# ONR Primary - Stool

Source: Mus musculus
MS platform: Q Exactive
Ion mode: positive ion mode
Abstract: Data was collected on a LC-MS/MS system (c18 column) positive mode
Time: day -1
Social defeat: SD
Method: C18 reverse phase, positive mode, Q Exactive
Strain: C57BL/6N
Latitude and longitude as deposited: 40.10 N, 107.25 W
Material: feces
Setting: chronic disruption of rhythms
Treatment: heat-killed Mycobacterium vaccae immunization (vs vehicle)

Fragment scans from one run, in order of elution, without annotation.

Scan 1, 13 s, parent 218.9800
m/z: 218.984; Int: 100 / m/z: 190.989; Int: 21 / m/z: 200.973; Int: 14 / m/z: 162.994; Int: 3 / m/z: 134.999; Int: 3 / m/z: 172.978; Int: 3 / m/z: 191.989; Int: 2 / m/z: 201.974; Int: 1 / m/z: 84.960; Int: 1 / m/z: 84.081; Int: 1 / m/z: 153.009; Int: 1 / m/z: 182.962; Int: 1

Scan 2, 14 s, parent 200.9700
m/z: 190.989; Int: 100 / m/z: 134.999; Int: 25 / m/z: 162.994; Int: 25 / m/z: 200.973; Int: 24 / m/z: 172.978; Int: 11 / m/z: 153.009; Int: 11 / m/z: 191.990; Int: 7 / m/z: 141.102; Int: 5 / m/z: 84.960; Int: 5

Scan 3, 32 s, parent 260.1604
m/z: 84.081; Int: 100 / m/z: 214.144; Int: 92 / m/z: 86.097; Int: 84 / m/z: 96.044; Int: 76 / m/z: 260.158; Int: 74 / m/z: 228.135; Int: 60 / m/z: 147.113; Int: 42 / m/z: 242.149; Int: 36 / m/z: 197.129; Int: 33 / m/z: 129.102; Int: 30 / m/z: 123.044; Int: 30 / m/z: 84.044; Int: 29 / m/z: 165.055; Int: 26 / m/z: 145.074; Int: 23

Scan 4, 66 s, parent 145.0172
m/z: 122.019; Int: 100 / m/z: 145.017; Int: 54 / m/z: 56.965; Int: 27 / m/z: 71.952; Int: 21 / m/z: 84.960; Int: 13 / m/z: 118.065; Int: 12 / m/z: 127.007; Int: 5

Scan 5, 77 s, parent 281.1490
m/z: 281.149; Int: 100 / m/z: 195.113; Int: 29 / m/z: 87.044; Int: 18

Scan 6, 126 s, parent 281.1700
m/z: 147.092; Int: 100 / m/z: 70.065; Int: 41 / m/z: 88.904; Int: 30 / m/z: 222.864; Int: 29 / m/z: 62.893; Int: 28 / m/z: 84.081; Int: 28 / m/z: 227.143; Int: 27 / m/z: 69.070; Int: 26 / m/z: 112.113; Int: 25

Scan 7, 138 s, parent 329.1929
m/z: 329.193; Int: 100 / m/z: 123.044; Int: 14 / m/z: 86.096; Int: 11 / m/z: 72.081; Int: 10 / m/z: 130.065; Int: 8 / m/z: 185.164; Int: 8 / m/z: 137.023; Int: 8 / m/z: 70.065; Int: 6 / m/z: 84.081; Int: 4

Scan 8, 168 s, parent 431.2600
m/z: 431.261; Int: 100 / m/z: 72.081; Int: 12 / m/z: 84.081; Int: 12 / m/z: 70.065; Int: 12 / m/z: 139.084; Int: 7 / m/z: 249.086; Int: 5 / m/z: 86.096; Int: 4 / m/z: 91.914; Int: 4 / m/z: 341.067; Int: 4

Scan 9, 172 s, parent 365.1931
m/z: 365.194; Int: 100 / m/z: 253.152; Int: 4 / m/z: 84.081; Int: 3 / m/z: 154.084; Int: 3 / m/z: 70.065; Int: 3 / m/z: 279.122; Int: 3 / m/z: 320.197; Int: 2 / m/z: 138.054; Int: 2 / m/z: 179.792; Int: 2 / m/z: 196.219; Int: 2 / m/z: 72.081; Int: 2 / m/z: 120.081; Int: 2 / m/z: 87.121; Int: 1 / m/z: 116.050; Int: 1

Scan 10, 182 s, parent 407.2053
m/z: 407.205; Int: 100 / m/z: 86.096; Int: 11 / m/z: 389.195; Int: 10 / m/z: 137.046; Int: 8 / m/z: 84.081; Int: 7 / m/z: 70.065; Int: 6 / m/z: 405.242; Int: 6 / m/z: 175.077; Int: 6 / m/z: 120.081; Int: 5 / m/z: 231.747; Int: 5

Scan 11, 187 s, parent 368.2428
m/z: 332.222; Int: 100 / m/z: 350.233; Int: 71 / m/z: 368.245; Int: 54 / m/z: 290.210; Int: 20 / m/z: 351.235; Int: 8 / m/z: 333.224; Int: 8

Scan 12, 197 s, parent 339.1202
m/z: 339.118; Int: 100 / m/z: 84.081; Int: 14 / m/z: 81.070; Int: 12 / m/z: 95.086; Int: 12 / m/z: 109.101; Int: 8 / m/z: 195.922; Int: 7 / m/z: 98.914; Int: 6 / m/z: 55.018; Int: 5

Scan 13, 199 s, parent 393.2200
m/z: 86.097; Int: 100 / m/z: 70.065; Int: 79 / m/z: 375.216; Int: 58 / m/z: 269.154; Int: 58 / m/z: 72.081; Int: 57 / m/z: 84.081; Int: 54 / m/z: 375.260; Int: 45 / m/z: 107.114; Int: 45 / m/z: 135.835; Int: 43 / m/z: 130.956; Int: 43 / m/z: 55.044; Int: 33

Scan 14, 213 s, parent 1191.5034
m/z: 462.267; Int: 100 / m/z: 337.253; Int: 55 / m/z: 126.022; Int: 41 / m/z: 480.277; Int: 36 / m/z: 319.243; Int: 34 / m/z: 227.143; Int: 25 / m/z: 91.912; Int: 14 / m/z: 209.133; Int: 13 / m/z: 208.064; Int: 10 / m/z: 227.179; Int: 8 / m/z: 213.165; Int: 7 / m/z: 760.096; Int: 7 / m/z: 241.192; Int: 6 / m/z: 280.220; Int: 6

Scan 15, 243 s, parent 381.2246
m/z: 381.223; Int: 100 / m/z: 81.070; Int: 5 / m/z: 109.101; Int: 5 / m/z: 107.086; Int: 5 / m/z: 149.132; Int: 4 / m/z: 363.180; Int: 4 / m/z: 95.085; Int: 4 / m/z: 145.102; Int: 4 / m/z: 147.118; Int: 4 / m/z: 135.117; Int: 3 / m/z: 133.101; Int: 3 / m/z: 134.155; Int: 3 / m/z: 214.905; Int: 3

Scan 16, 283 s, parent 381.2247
m/z: 381.224; Int: 100 / m/z: 91.914; Int: 8 / m/z: 161.132; Int: 6 / m/z: 119.086; Int: 5 / m/z: 95.086; Int: 4 / m/z: 108.992; Int: 4 / m/z: 197.132; Int: 4 / m/z: 105.070; Int: 4 / m/z: 159.117; Int: 4 / m/z: 81.070; Int: 3 / m/z: 79.054; Int: 3 / m/z: 81.885; Int: 3 / m/z: 94.066; Int: 3

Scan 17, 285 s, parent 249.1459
m/z: 249.146; Int: 100 / m/z: 95.086; Int: 14 / m/z: 135.117; Int: 13 / m/z: 232.169; Int: 12 / m/z: 93.070; Int: 10 / m/z: 81.070; Int: 9 / m/z: 231.139; Int: 9 / m/z: 189.092; Int: 8 / m/z: 109.101; Int: 8 / m/z: 133.101; Int: 8 / m/z: 107.085; Int: 8 / m/z: 121.102; Int: 7 / m/z: 79.054; Int: 6 / m/z: 76.062; Int: 5

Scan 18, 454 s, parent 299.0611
m/z: 299.061; Int: 100 / m/z: 283.030; Int: 9 / m/z: 95.641; Int: 6 / m/z: 276.219; Int: 6 / m/z: 173.560; Int: 6 / m/z: 148.604; Int: 5 / m/z: 111.829; Int: 5

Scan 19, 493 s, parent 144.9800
m/z: 121.966; Int: 100 / m/z: 62.929; Int: 20 / m/z: 103.956; Int: 17

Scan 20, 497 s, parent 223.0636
m/z: 223.064; Int: 100 / m/z: 79.142; Int: 18 / m/z: 68.177; Int: 18 / m/z: 120.245; Int: 17 / m/z: 51.913; Int: 13

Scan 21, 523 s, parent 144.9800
m/z: 121.966; Int: 100 / m/z: 62.929; Int: 20 / m/z: 103.956; Int: 15

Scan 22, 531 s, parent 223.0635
m/z: 223.065; Int: 100 / m/z: 136.958; Int: 27 / m/z: 112.904; Int: 22 / m/z: 61.623; Int: 21 / m/z: 76.787; Int: 21

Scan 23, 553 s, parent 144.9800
m/z: 121.966; Int: 100 / m/z: 62.929; Int: 17 / m/z: 103.956; Int: 14
